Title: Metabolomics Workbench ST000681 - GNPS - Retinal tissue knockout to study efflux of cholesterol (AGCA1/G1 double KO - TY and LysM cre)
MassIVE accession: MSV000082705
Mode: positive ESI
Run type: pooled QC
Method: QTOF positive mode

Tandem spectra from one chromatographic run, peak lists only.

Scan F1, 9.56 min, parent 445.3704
57.0735, 57
59.0625, 86
69.0759, 47
83.0831, 51
121.1003, 207
139.0753, 318
139.1192, 133
151.0760, 254
161.0976, 48
203.1216, 277
203.1324, 80
204.1303, 188
315.2422, 167
316.2582, 534
403.3634, 75
428.3652, 427
428.3833, 233
445.3700, 999

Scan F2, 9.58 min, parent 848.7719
523.4745, 449
549.4880, 85
575.5059, 117
577.5189, 118
603.5349, 61
795.6469, 825
805.6855, 326
817.6848, 75
834.7255, 999
848.7704, 62

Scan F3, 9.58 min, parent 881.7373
59.0632, 108
523.4704, 311
549.4861, 47
551.5054, 22
575.5061, 96
577.5170, 109
603.5351, 42
795.6480, 581
796.6521, 57
805.6360, 122
805.7049, 192
817.6870, 30
817.7183, 21
834.5781, 25
834.6221, 52
834.7212, 667
848.6765, 416
881.7383, 999

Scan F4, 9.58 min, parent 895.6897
523.4689, 145
575.5012, 66
577.5141, 202
578.5195, 233
598.4896, 69
599.5000, 81
603.5320, 69
604.5339, 124
795.6481, 359
796.6552, 80
805.7006, 112
834.7260, 413
848.6702, 193
848.7515, 74
860.7757, 90
878.7275, 85
881.6415, 93
881.7403, 999

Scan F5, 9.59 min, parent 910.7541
575.5026, 40
577.5182, 32
578.5211, 49
599.5038, 194
601.5184, 167
604.5389, 30
795.6484, 32
834.7224, 35
881.7314, 107
893.7249, 89
895.7301, 999
910.7578, 644

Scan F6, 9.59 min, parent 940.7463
575.5025, 81
577.5153, 37
595.4743, 56
597.4846, 42
599.5050, 429
601.5189, 399
603.5377, 54
613.4813, 32
621.4879, 54
623.5020, 73
795.6470, 37
881.7390, 94
893.7277, 194
895.7275, 914
905.7502, 62
910.7574, 977
923.7653, 86
940.7494, 999

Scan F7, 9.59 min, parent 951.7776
575.5051, 33
577.5226, 57
595.4748, 69
599.5040, 199
601.5165, 177
621.4875, 87
623.5062, 34
881.7493, 37
893.7306, 80
895.7267, 567
905.7650, 77
910.7517, 622
923.7739, 49
940.7487, 999
951.7847, 592

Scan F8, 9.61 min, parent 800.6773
369.3515, 162
439.3749, 67
453.3950, 264
467.4111, 143
481.4268, 88
501.3978, 58
509.4603, 105
527.4077, 78
537.4833, 102
551.5063, 92
565.5198, 52
577.5181, 249
682.6158, 65
691.6501, 52
723.6292, 588
726.6583, 739
731.6139, 601
800.6827, 999

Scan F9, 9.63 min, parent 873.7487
545.4554, 83
547.4721, 90
569.4562, 121
571.4728, 123
573.4873, 133
593.5135, 83
595.4727, 82
597.4880, 40
599.5067, 59
849.6913, 158
860.7427, 33
866.7269, 999

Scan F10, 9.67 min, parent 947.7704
595.4738, 36
597.4906, 67
848.6792, 31
875.7234, 44
892.7384, 276
907.7684, 398
933.6750, 56
933.7917, 999

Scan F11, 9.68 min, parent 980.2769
892.7439, 51
907.7845, 54
933.7798, 231
947.7267, 999
980.2727, 163

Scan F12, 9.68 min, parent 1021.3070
503.1130, 31
892.7398, 52
898.7049, 41
907.7757, 56
933.7972, 241
947.7279, 999
980.2828, 326
980.6183, 42
980.6776, 60
980.7999, 42
1021.3144, 99

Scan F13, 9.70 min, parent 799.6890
467.4112, 126
479.4115, 110
481.4258, 275
491.4117, 46
495.4388, 129
505.4285, 126
507.4406, 45
519.4402, 133
521.4579, 73
523.4722, 130
533.4552, 54
561.4895, 144
575.5080, 95
577.5197, 48
589.5217, 60
740.6814, 49
743.6271, 71
778.6956, 999

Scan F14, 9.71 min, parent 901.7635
847.6814, 999
857.7358, 361
901.7627, 231

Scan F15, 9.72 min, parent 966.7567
339.2894, 34
615.5008, 51
621.4918, 88
623.5026, 32
625.5206, 485
847.6824, 290
857.7302, 93
901.7611, 124
919.7460, 130
936.7722, 999
966.7623, 741

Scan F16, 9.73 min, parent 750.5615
59.0664, 16
88.1115, 361
715.6544, 34
715.6846, 11
750.5610, 999

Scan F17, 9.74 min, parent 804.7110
505.4249, 44
507.4404, 106
509.4580, 46
519.4421, 36
522.5236, 50
545.4578, 57
559.4724, 41
561.4882, 31
587.5041, 42
601.5198, 32
771.6505, 999
787.6843, 33
804.7119, 775

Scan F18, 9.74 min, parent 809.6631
59.0623, 45
507.4405, 47
771.6420, 158
804.7121, 329
804.7953, 33
807.7194, 999
809.6717, 854

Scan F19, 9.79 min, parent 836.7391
88.1130, 154
493.4252, 77
495.4412, 85
519.4460, 81
521.4580, 79
523.4716, 33
547.4746, 100
549.4852, 91
551.5016, 82
575.5024, 124
577.5206, 186
603.5376, 31
833.7376, 999
836.7469, 910

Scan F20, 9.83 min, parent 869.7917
521.4587, 164
547.4736, 210
548.4764, 298
569.4577, 121
571.4746, 305
572.4764, 520
573.4885, 450
574.4922, 783
575.5043, 388
576.5077, 513
595.4725, 228
596.4778, 489
597.4890, 208
598.4926, 375
600.5090, 143
834.7075, 131
842.7277, 379
852.7192, 999

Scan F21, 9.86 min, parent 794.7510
481.4271, 422
494.4293, 239
495.4397, 749
496.4456, 610
497.4483, 585
509.4609, 305
519.4402, 166
520.4449, 517
521.4492, 672
523.4671, 222
537.4902, 313
548.4761, 219
549.4807, 306
551.5005, 145
576.5095, 352
577.5113, 621
579.5251, 145
754.6951, 999

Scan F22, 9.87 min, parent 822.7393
521.4457, 36
522.4525, 54
523.4625, 61
524.4642, 62
525.4703, 35
549.4786, 42
577.5124, 97
604.5294, 33
794.7131, 63
797.6672, 999
805.7081, 39
816.7047, 166
822.7363, 738

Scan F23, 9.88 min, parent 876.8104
549.4891, 32
551.5042, 666
561.4944, 33
575.5042, 66
577.5198, 86
589.4922, 38
599.5051, 31
603.5284, 34
845.7233, 93
856.7386, 231
862.7299, 999

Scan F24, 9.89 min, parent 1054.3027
355.0699, 50
429.0918, 32
623.5037, 226
647.5034, 59
649.5182, 71
888.7798, 49
915.6986, 124
915.8123, 156
951.7584, 45
964.8254, 192
968.7736, 999
1054.2970, 501

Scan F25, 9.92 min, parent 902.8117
102.1275, 30
885.6840, 999
885.7607, 663

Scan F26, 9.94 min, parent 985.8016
337.2735, 40
599.5049, 175
623.5055, 330
625.5200, 130
645.4914, 46
647.5079, 81
649.5216, 37
900.7134, 62
925.6902, 69
927.7446, 129
944.7745, 999
985.8046, 534

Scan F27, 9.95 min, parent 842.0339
481.4263, 194
493.4270, 60
495.4418, 85
507.4410, 195
509.4557, 77
521.4546, 145
523.4727, 99
535.4713, 121
537.4885, 49
563.5037, 149
577.5193, 66
591.5301, 51
780.5599, 39
780.7094, 999

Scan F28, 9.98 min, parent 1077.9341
184.0725, 112
603.5356, 170
897.7569, 40
914.7830, 189
928.7383, 999
1077.9321, 600

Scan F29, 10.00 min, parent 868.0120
495.4443, 39
507.4414, 37
509.4608, 63
523.4729, 78
533.4572, 39
547.4788, 58
549.4910, 37
561.4925, 72
806.7245, 407
863.7151, 999

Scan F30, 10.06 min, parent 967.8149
88.1123, 114
951.7410, 270
952.7483, 999
954.7521, 493
